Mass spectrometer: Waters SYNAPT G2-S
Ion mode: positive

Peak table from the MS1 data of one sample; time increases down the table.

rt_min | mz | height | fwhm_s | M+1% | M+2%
2.61 | 687.194 | 6.2e2 | 10 | - | -
2.61 | 800.233 | 6.1e2 | 12 | - | -
2.61 | 819.219 | 4.3e2 | 9 | - | -
2.63 | 148.112 | 9.8e2 | 24 | - | -
2.63 | 238.144 | 9.8e2 | 10 | - | -
2.63 | 163.112 | 8.1e2 | 9 | - | -
2.63 | 233.129 | 5.6e2 | 22 | - | -
2.63 | 266.139 | 4.6e2 | 21 | - | -
2.64 | 186.113 | 1.5e3 | 21 | - | -
2.64 | 309.144 | 5.4e2 | 9 | - | -
2.64 | 200.092 | 5.4e2 | 18 | - | -
2.64 | 121.102 | 5.2e2 | 19 | - | -
2.64 | 261.123 | 5.0e2 | 24 | - | -
2.64 | 834.750 | 3.9e2 | 8 | - | -
2.66 | 175.123 | 2.2e3 | 25 | - | -
2.66 | 234.149 | 1.7e3 | 6 | - | -
2.66 | 251.139 | 1.6e3 | 24 | - | -
2.66 | 192.102 | 1.4e3 | 21 | 18 | -
2.66 | 162.055 | 1.2e3 | 13 | - | -
2.66 | 119.085 | 4.2e2 | 41 | - | -
2.66 | 190.108 | 4.0e2 | 11 | - | -
2.66 | 326.075 | 3.9e2 | 13 | - | -
2.68 | 237.123 | 1.8e3 | 25 | 20 | -
2.68 | 126.022 | 1.6e3 | 43 | - | -
2.68 | 729.229 | 1.5e3 | 12 | 63 | -
2.68 | 191.053 | 1.2e3 | 11 | - | -
2.68 | 191.118 | 1.1e3 | 21 | - | -
2.68 | 177.054 | 8.7e2 | 17 | - | -
2.69 | 808.253 | 2.2e3 | 15 | 53 | -
2.69 | 116.046 | 1.3e3 | 10 | - | -
2.69 | 255.134 | 8.4e2 | 12 | - | -
2.69 | 209.117 | 6.6e2 | 6 | - | -
2.69 | 650.708 | 5.7e2 | 11 | - | -
2.69 | 227.127 | 5.3e2 | 5 | - | -
2.69 | 191.107 | 4.9e2 | 12 | - | -
2.69 | 167.107 | 4.3e2 | 10 | - | -
2.69 | 210.114 | 4.0e2 | 15 | - | -
2.72 | 181.122 | 5.4e2 | 12 | - | -
2.72 | 338.111 | 5.2e2 | 5 | - | -
2.72 | 151.076 | 4.3e2 | 8 | - | -
2.72 | 183.068 | 3.9e2 | 14 | - | -
2.74 | 198.043 | 5.6e2 | 40 | - | -
2.74 | 149.097 | 5.2e2 | 15 | - | -
2.74 | 145.028 | 5.0e2 | 31 | - | -
2.74 | 387.125 | 5.0e2 | 8 | - | -
2.74 | 171.082 | 5.0e2 | 11 | - | -
2.74 | 197.092 | 4.8e2 | 13 | - | -
2.76 | 139.058 | 1.1e3 | 30 | - | -
2.76 | 116.107 | 4.2e2 | 21 | - | -
2.76 | 164.108 | 4.2e2 | 21 | - | -
2.77 | 170.092 | 2.1e3 | 23 | - | -
2.77 | 100.076 | 7.8e2 | 24 | - | -
2.77 | 359.124 | 7.4e2 | 7 | - | -
2.77 | 133.101 | 7.3e2 | 9 | - | -
2.79 | 252.160 | 1.9e3 | 9 | - | -
2.79 | 109.065 | 1.3e3 | 7 | - | -
2.79 | 184.097 | 9.9e2 | 11 | - | -
2.79 | 177.128 | 8.3e2 | 11 | - | -
2.79 | 178.054 | 7.9e2 | 9 | - | -
2.79 | 206.045 | 7.8e2 | 14 | - | -
2.79 | 149.133 | 5.3e2 | 8 | - | -
2.79 | 243.087 | 4.3e2 | 20 | - | -
2.79 | 188.092 | 4.1e2 | 24 | - | -
2.81 | 284.333 | 4.7e2 | 9 | - | -
2.83 | 272.063 | 1.0e3 | 18 | - | -
2.84 | 122.060 | 6.8e2 | 16 | - | -
2.84 | 175.072 | 6.4e2 | 18 | - | -
2.84 | 823.066 | 6.0e2 | 5 | - | -
2.84 | 127.087 | 4.8e2 | 22 | - | -
2.84 | 223.170 | 4.7e2 | 28 | - | -
2.86 | 126.066 | 1.5e3 | 10 | - | -
2.86 | 208.097 | 1.2e3 | 5 | - | -
2.86 | 179.040 | 8.3e2 | 22 | - | -
2.86 | 716.058 | 6.7e2 | 6 | - | -
2.88 | 181.061 | 1.5e3 | 16 | - | -
2.88 | 108.045 | 5.6e2 | 10 | - | -
2.88 | 817.074 | 4.4e2 | 19 | - | -
2.89 | 135.055 | 1.9e3 | 12 | - | -
2.89 | 158.060 | 7.5e2 | 11 | - | -
2.89 | 106.029 | 5.6e2 | 20 | - | -
2.89 | 285.075 | 4.4e2 | 11 | - | -
2.89 | 186.059 | 4.0e2 | 18 | - | -
2.91 | 233.092 | 2.2e3 | 12 | 22 | -
2.91 | 177.044 | 8.7e2 | 20 | - | -
2.91 | 180.138 | 7.5e2 | 8 | - | -
2.93 | 603.064 | 8.0e2 | 19 | - | -
2.93 | 687.196 | 6.2e2 | 16 | - | -
2.95 | 713.066 | 1.6e3 | 20 | 65 | 89
2.95 | 195.113 | 8.7e2 | 14 | - | -
2.95 | 203.052 | 4.5e2 | 15 | - | -
2.96 | 711.068 | 1.2e3 | 16 | - | -
2.96 | 472.554 | 1.1e3 | 19 | - | -
2.96 | 178.106 | 5.6e2 | 15 | - | -
2.96 | 130.124 | 4.2e2 | 10 | - | -
2.96 | 181.038 | 4.1e2 | 18 | - | -
2.99 | 605.062 | 1.8e3 | 19 | - | -
2.99 | 445.054 | 1.4e3 | 19 | - | -
2.99 | 553.057 | 1.3e3 | 19 | - | -
2.99 | 712.066 | 1.3e3 | 17 | - | -
2.99 | 442.058 | 1.2e3 | 22 | - | -
2.99 | 216.123 | 1.2e3 | 14 | - | -
2.99 | 604.064 | 1.1e3 | 15 | - | -
2.99 | 339.048 | 7.8e2 | 19 | - | -
2.99 | 817.078 | 5.5e2 | 11 | - | -
2.99 | 660.062 | 4.8e2 | 23 | - | -
3.01 | 554.056 | 1.2e3 | 18 | - | -
3.01 | 395.047 | 8.1e2 | 20 | - | -
3.03 | 497.059 | 2.2e3 | 22 | 33 | -
3.03 | 503.050 | 1.2e3 | 20 | - | -
3.03 | 471.555 | 1.1e3 | 18 | - | -
3.03 | 495.062 | 9.0e2 | 20 | - | -
3.03 | 555.054 | 8.0e2 | 9 | - | -
3.03 | 389.056 | 7.3e2 | 19 | - | -
3.03 | 287.043 | 7.2e2 | 8 | - | -
3.03 | 717.059 | 6.4e2 | 12 | - | -
3.03 | 470.557 | 6.3e2 | 15 | - | -
3.03 | 312.547 | 4.6e2 | 17 | - | -
3.03 | 524.559 | 4.0e2 | 18 | - | -
3.04 | 150.077 | 1.7e3 | 26 | - | -
3.04 | 391.053 | 1.5e3 | 22 | - | -
3.04 | 450.047 | 1.1e3 | 17 | - | -
3.04 | 473.552 | 9.5e2 | 19 | - | -
3.04 | 551.060 | 8.5e2 | 17 | - | -
3.04 | 285.045 | 8.1e2 | 9 | - | -
3.04 | 474.552 | 6.6e2 | 18 | - | -
3.04 | 418.553 | 5.3e2 | 10 | - | -
3.04 | 716.061 | 5.1e2 | 18 | - | -
3.04 | 525.557 | 4.9e2 | 6 | - | -
3.04 | 419.552 | 4.6e2 | 19 | - | -
3.04 | 794.566 | 4.3e2 | 15 | - | -
3.04 | 709.071 | 4.0e2 | 14 | - | -
3.04 | 311.548 | 3.9e2 | 18 | - | -
3.06 | 607.059 | 1.9e3 | 19 | 62 | 46
3.06 | 552.059 | 1.7e3 | 17 | - | -
3.06 | 393.050 | 1.6e3 | 21 | - | -
3.06 | 447.051 | 1.2e3 | 18 | - | -
3.06 | 819.071 | 8.1e2 | 12 | - | -
3.06 | 550.061 | 7.1e2 | 17 | - | -
3.06 | 821.066 | 7.1e2 | 15 | - | -
3.06 | 285.048 | 7.0e2 | 19 | - | -
3.06 | 283.050 | 5.3e2 | 23 | - | -
3.06 | 739.568 | 4.3e2 | 17 | - | -
3.06 | 740.566 | 4.3e2 | 16 | - | -
3.06 | 443.058 | 4.3e2 | 13 | - | -
3.08 | 336.053 | 1.8e3 | 20 | - | -
3.08 | 606.061 | 1.8e3 | 16 | - | -
3.08 | 342.044 | 1.4e3 | 20 | - | -
3.08 | 505.047 | 5.3e2 | 17 | - | -
3.08 | 556.052 | 4.5e2 | 17 | - | -
3.09 | 344.041 | 5.7e2 | 12 | - | -
3.09 | 470.560 | 4.8e2 | 8 | - | -
3.11 | 121.101 | 4.5e2 | 18 | - | -
3.13 | 182.048 | 8.7e2 | 8 | - | -
3.13 | 203.109 | 4.2e2 | 5 | - | -
3.13 | 326.196 | 4.1e2 | 12 | - | -
3.15 | 258.084 | 5.0e2 | 33 | - | -
3.15 | 191.082 | 4.9e2 | 11 | - | -
3.16 | 147.044 | 1.8e3 | 6 | - | -
3.16 | 126.055 | 1.6e3 | 10 | - | -
3.16 | 178.053 | 1.4e3 | 4 | - | -
3.16 | 114.055 | 5.2e2 | 7 | - | -
3.16 | 254.102 | 4.8e2 | 5 | - | -
3.16 | 192.066 | 4.4e2 | 7 | - | -
3.16 | 182.081 | 4.3e2 | 38 | - | -
3.18 | 146.060 | 2.2e3 | 20 | - | -
3.18 | 179.070 | 1.6e3 | 6 | - | -
3.18 | 310.165 | 1.3e3 | 7 | - | -
3.18 | 172.097 | 1.2e3 | 11 | - | -
3.18 | 269.094 | 9.9e2 | 6 | - | -
3.18 | 137.060 | 9.6e2 | 7 | - | -
3.18 | 181.097 | 9.6e2 | 10 | - | -
3.18 | 196.097 | 9.4e2 | 8 | - | -
3.18 | 226.144 | 8.9e2 | 6 | - | -
3.18 | 177.055 | 7.7e2 | 12 | - | -
3.18 | 240.122 | 7.3e2 | 9 | - | -
3.18 | 205.097 | 7.0e2 | 5 | - | -
3.18 | 217.098 | 6.8e2 | 6 | - | -
3.18 | 152.107 | 6.5e2 | 9 | - | -
3.18 | 130.050 | 6.4e2 | 5 | - | -
3.18 | 164.037 | 6.1e2 | 7 | - | -
3.18 | 212.092 | 5.8e2 | 7 | - | -
3.18 | 223.107 | 5.7e2 | 4 | - | -
3.18 | 119.049 | 5.5e2 | 17 | - | -
3.18 | 211.108 | 5.5e2 | 5 | - | -
3.18 | 388.392 | 5.3e2 | 38 | - | -
3.18 | 147.064 | 4.9e2 | 14 | - | -
3.18 | 125.071 | 4.8e2 | 9 | - | -
3.18 | 164.071 | 4.7e2 | 6 | - | -
3.18 | 471.070 | 4.6e2 | 5 | - | -
3.18 | 242.139 | 4.5e2 | 25 | - | -
3.18 | 194.081 | 4.5e2 | 8 | - | -
3.18 | 234.133 | 4.4e2 | 8 | - | -
3.18 | 123.055 | 4.3e2 | 10 | - | -
3.18 | 221.128 | 4.2e2 | 27 | - | -
3.18 | 230.102 | 4.1e2 | 9 | - | -
3.18 | 145.029 | 4.0e2 | 12 | - | -
3.20 | 192.102 | 2.0e3 | 14 | - | -
3.20 | 239.139 | 1.5e3 | 5 | - | -
3.20 | 255.134 | 1.2e3 | 6 | - | -
3.20 | 209.129 | 8.0e2 | 9 | - | -
3.20 | 216.123 | 7.4e2 | 5 | - | -
3.20 | 126.091 | 7.2e2 | 12 | - | -
3.20 | 283.124 | 7.1e2 | 7 | - | -
3.20 | 193.098 | 6.6e2 | 9 | - | -
3.20 | 174.091 | 6.4e2 | 15 | - | -
3.20 | 162.092 | 6.4e2 | 15 | - | -
3.20 | 149.096 | 6.3e2 | 15 | - | -
3.20 | 261.094 | 5.3e2 | 10 | - | -
3.20 | 184.097 | 5.3e2 | 7 | - | -
3.20 | 550.623 | 5.3e2 | 10 | - | -
3.20 | 178.098 | 5.2e2 | 10 | - | -
3.20 | 168.102 | 4.8e2 | 8 | - | -
3.20 | 186.076 | 4.7e2 | 10 | - | -
3.20 | 167.118 | 4.6e2 | 27 | - | -
3.20 | 107.086 | 4.5e2 | 19 | - | -
3.20 | 123.081 | 4.1e2 | 11 | - | -
3.20 | 248.129 | 4.1e2 | 4 | - | -
3.21 | 266.139 | 2.0e3 | 22 | - | -
3.21 | 489.102 | 1.8e3 | 7 | - | -
3.21 | 313.071 | 1.7e3 | 7 | - | -
3.21 | 237.149 | 1.3e3 | 41 | - | -
3.21 | 761.228 | 6.4e2 | 12 | - | -
3.21 | 274.109 | 5.7e2 | 15 | - | -
3.21 | 191.107 | 5.3e2 | 8 | - | -
3.21 | 238.151 | 4.3e2 | 20 | - | -
3.23 | 173.165 | 4.4e2 | 10 | - | -
3.26 | 187.123 | 1.5e3 | 8 | - | -
3.26 | 486.502 | 1.5e3 | 37 | 27 | -
3.26 | 133.065 | 4.0e2 | 9 | - | -
3.28 | 299.160 | 1.7e3 | 8 | - | -
3.28 | 259.096 | 7.0e2 | 13 | - | -
3.28 | 427.171 | 4.2e2 | 9 | - | -
3.29 | 219.113 | 1.6e3 | 15 | - | -
3.29 | 175.149 | 6.5e2 | 20 | - | -
3.29 | 423.162 | 6.1e2 | 19 | - | -
3.29 | 173.118 | 6.1e2 | 6 | - | -
3.29 | 261.124 | 5.5e2 | 10 | - | -
3.29 | 411.198 | 5.2e2 | 16 | - | -
3.29 | 160.075 | 4.9e2 | 12 | - | -
3.29 | 237.185 | 4.8e2 | 6 | - | -
3.31 | 335.101 | 2.2e3 | 13 | 22 | 18
3.31 | 134.097 | 1.5e3 | 15 | - | -
3.31 | 191.118 | 1.4e3 | 15 | - | -
3.31 | 177.164 | 1.2e3 | 20 | - | -
3.31 | 152.057 | 1.2e3 | 20 | - | -
3.31 | 433.112 | 1.1e3 | 26 | - | -
3.31 | 207.113 | 1.1e3 | 14 | - | -
3.31 | 459.474 | 7.8e2 | 55 | - | -
3.31 | 233.128 | 6.9e2 | 13 | - | -
3.31 | 184.043 | 6.8e2 | 21 | - | -
3.31 | 166.072 | 6.7e2 | 22 | - | -
3.31 | 161.108 | 5.9e2 | 13 | - | -
3.31 | 371.132 | 5.9e2 | 13 | - | -
3.31 | 163.123 | 5.9e2 | 5 | - | -
3.31 | 193.133 | 5.2e2 | 40 | - | -
3.31 | 119.086 | 4.6e2 | 4 | - | -
3.33 | 148.112 | 1.9e3 | 9 | 12 | -
3.33 | 206.045 | 8.9e2 | 14 | - | -
3.33 | 158.097 | 8.3e2 | 10 | - | -
3.33 | 146.097 | 7.7e2 | 9 | - | -
3.33 | 285.121 | 7.3e2 | 14 | - | -
3.33 | 225.160 | 5.9e2 | 12 | - | -
3.35 | 368.169 | 7.2e2 | 12 | - | -
3.35 | 387.104 | 5.1e2 | 9 | - | -
3.35 | 233.155 | 4.4e2 | 16 | - | -
3.36 | 269.081 | 1.3e3 | 7 | - | -
3.36 | 181.098 | 7.3e2 | 11 | - | -
3.36 | 153.041 | 6.1e2 | 8 | - | -
3.36 | 182.190 | 5.4e2 | 11 | - | -
3.36 | 253.154 | 5.1e2 | 24 | - | -
3.36 | 615.403 | 4.5e2 | 15 | - | -
3.38 | 445.112 | 1.1e3 | 5 | 23 | -
3.38 | 247.075 | 7.8e2 | 16 | - | -
3.38 | 135.081 | 7.8e2 | 31 | - | -
3.38 | 315.139 | 5.8e2 | 7 | - | -
3.38 | 165.127 | 5.6e2 | 11 | - | -
3.38 | 329.152 | 5.4e2 | 11 | - | -
3.38 | 154.072 | 5.2e2 | 19 | - | -
3.38 | 363.163 | 5.0e2 | 12 | - | -
3.38 | 202.107 | 4.9e2 | 10 | - | -
3.40 | 301.212 | 2.1e3 | 6 | 14 | -
3.40 | 331.132 | 7.7e2 | 9 | - | -
3.40 | 302.196 | 6.3e2 | 35 | - | -
3.40 | 553.295 | 6.2e2 | 7 | - | -
3.40 | 224.091 | 6.1e2 | 7 | - | -
3.40 | 246.169 | 5.3e2 | 11 | - | -
3.40 | 290.147 | 4.3e2 | 12 | - | -
3.40 | 424.197 | 4.3e2 | 7 | - | -
3.40 | 258.115 | 4.0e2 | 8 | - | -
3.41 | 285.144 | 1.0e3 | 17 | - | -
3.41 | 515.537 | 8.6e2 | 41 | - | -
3.41 | 225.124 | 7.3e2 | 16 | - | -
3.41 | 265.153 | 6.6e2 | 16 | - | -
3.41 | 125.107 | 6.1e2 | 16 | - | -
3.41 | 223.144 | 5.9e2 | 14 | - | -
3.41 | 135.092 | 4.7e2 | 27 | - | -
3.41 | 322.105 | 4.3e2 | 15 | - | -
3.41 | 341.181 | 4.3e2 | 11 | - | -
3.41 | 553.290 | 4.0e2 | 17 | - | -
3.43 | 232.154 | 2.1e3 | 26 | - | -
3.43 | 158.027 | 9.6e2 | 13 | - | -
3.43 | 362.369 | 9.6e2 | 30 | - | -
3.43 | 107.049 | 9.4e2 | 25 | - | -
3.43 | 182.118 | 9.4e2 | 18 | - | -
3.43 | 335.110 | 8.4e2 | 11 | - | -
3.43 | 310.164 | 7.7e2 | 18 | - | -
3.43 | 224.128 | 7.3e2 | 12 | - | -
3.43 | 550.629 | 6.8e2 | 20 | - | -
3.43 | 263.085 | 6.5e2 | 16 | - | -
3.43 | 296.197 | 5.5e2 | 9 | - | -
3.43 | 208.169 | 5.4e2 | 16 | - | -
3.43 | 208.097 | 4.8e2 | 24 | - | -
3.45 | 116.071 | 2.1e3 | 28 | - | -
3.45 | 283.111 | 1.4e3 | 33 | - | -
3.45 | 154.123 | 1.1e3 | 12 | - | -
3.45 | 310.212 | 8.7e2 | 11 | - | -
3.45 | 149.060 | 8.0e2 | 45 | - | -
3.45 | 290.151 | 7.8e2 | 12 | - | -
3.45 | 687.203 | 7.5e2 | 15 | 48 | -
3.45 | 267.101 | 5.8e2 | 5 | - | -
3.45 | 268.165 | 5.5e2 | 12 | - | -
3.45 | 267.136 | 4.4e2 | 12 | - | -
3.45 | 304.165 | 4.4e2 | 11 | - | -
3.45 | 297.088 | 4.3e2 | 21 | - | -
3.47 | 179.118 | 1.7e3 | 16 | 17 | -
3.47 | 123.044 | 1.5e3 | 8 | - | -
3.47 | 136.076 | 8.6e2 | 16 | - | -
3.47 | 305.303 | 8.0e2 | 35 | - | -
3.47 | 133.065 | 7.8e2 | 9 | - | -
3.47 | 250.144 | 5.6e2 | 16 | - | -
3.47 | 167.081 | 5.3e2 | 23 | - | -
3.47 | 259.075 | 5.3e2 | 25 | - | -
3.47 | 296.161 | 4.6e2 | 14 | - | -
3.47 | 267.146 | 4.3e2 | 7 | - | -
3.47 | 365.101 | 4.2e2 | 6 | - | -
3.47 | 283.166 | 4.1e2 | 33 | - | -
3.47 | 183.115 | 4.0e2 | 20 | - | -
3.48 | 457.089 | 1.9e3 | 8 | 21 | -
3.48 | 308.105 | 1.3e3 | 8 | - | -
3.48 | 419.133 | 9.1e2 | 9 | - | -
3.48 | 193.097 | 9.0e2 | 20 | - | -
3.48 | 229.156 | 8.2e2 | 9 | - | -
3.48 | 503.116 | 6.8e2 | 26 | - | -
3.48 | 244.118 | 6.8e2 | 10 | - | -
3.48 | 189.053 | 5.3e2 | 15 | - | -
3.48 | 281.149 | 4.8e2 | 28 | - | -
3.48 | 220.064 | 4.8e2 | 8 | - | -
3.50 | 174.149 | 2.2e3 | 16 | - | -
3.50 | 195.113 | 1.2e3 | 15 | - | -
3.50 | 441.115 | 1.1e3 | 8 | - | -
3.50 | 194.103 | 9.6e2 | 14 | - | -
3.50 | 284.331 | 9.0e2 | 37 | - | -
3.50 | 259.165 | 7.3e2 | 10 | - | -
3.50 | 191.143 | 6.7e2 | 13 | - | -
3.50 | 449.106 | 6.5e2 | 11 | - | -
3.50 | 305.161 | 4.7e2 | 24 | - | -
3.50 | 130.123 | 4.6e2 | 18 | - | -
3.53 | 273.076 | 1.5e3 | 8 | 16 | -
3.53 | 182.067 | 1.5e3 | 21 | - | -
3.53 | 229.154 | 1.0e3 | 30 | - | -
3.53 | 519.113 | 9.8e2 | 8 | 31 | -
3.53 | 223.169 | 6.5e2 | 15 | - | -
3.53 | 297.143 | 5.8e2 | 10 | - | -
3.53 | 227.140 | 4.2e2 | 18 | - | -
3.55 | 458.471 | 1.9e3 | 42 | - | -
3.55 | 372.237 | 1.4e3 | 13 | - | -
3.55 | 268.118 | 7.6e2 | 23 | - | -
3.55 | 279.094 | 7.4e2 | 29 | - | -
3.55 | 199.064 | 5.7e2 | 18 | - | -
3.55 | 282.145 | 4.7e2 | 11 | - | -
3.55 | 423.198 | 4.3e2 | 13 | - | -
3.56 | 266.150 | 9.9e2 | 14 | - | -
3.56 | 269.149 | 8.8e2 | 16 | - | -
3.56 | 216.122 | 4.9e2 | 13 | - | -
3.56 | 267.141 | 4.6e2 | 5 | - | -
3.56 | 158.100 | 4.3e2 | 4 | - | -
3.60 | 140.107 | 1.1e3 | 20 | - | -
3.60 | 257.096 | 4.3e2 | 15 | - | -
3.60 | 275.092 | 3.9e2 | 17 | - | -
3.61 | 256.154 | 6.9e2 | 20 | - | -
3.61 | 761.219 | 6.9e2 | 15 | - | -
3.63 | 165.066 | 1.4e3 | 7 | - | -
3.63 | 154.086 | 1.1e3 | 20 | - | -
3.63 | 285.124 | 8.5e2 | 13 | - | -
3.63 | 493.281 | 6.3e2 | 18 | 46 | -
3.63 | 197.117 | 5.0e2 | 31 | - | -
3.63 | 142.086 | 4.8e2 | 15 | - | -
3.65 | 316.230 | 7.1e2 | 11 | - | -
3.65 | 290.150 | 6.9e2 | 8 | - | -
3.65 | 111.063 | 4.6e2 | 8 | - | -
3.65 | 324.228 | 4.3e2 | 6 | - | -
3.65 | 158.356 | 4.0e2 | 9 | - | -
3.67 | 181.102 | 9.1e2 | 19 | - | -
3.67 | 213.087 | 7.7e2 | 17 | - | -
3.67 | 220.061 | 4.8e2 | 9 | - | -
3.68 | 112.112 | 7.7e2 | 28 | - | -
3.68 | 158.428 | 5.1e2 | 8 | - | -
3.68 | 158.389 | 4.5e2 | 13 | - | -
3.68 | 158.457 | 4.3e2 | 11 | - | -
3.68 | 158.445 | 4.1e2 | 13 | - | -
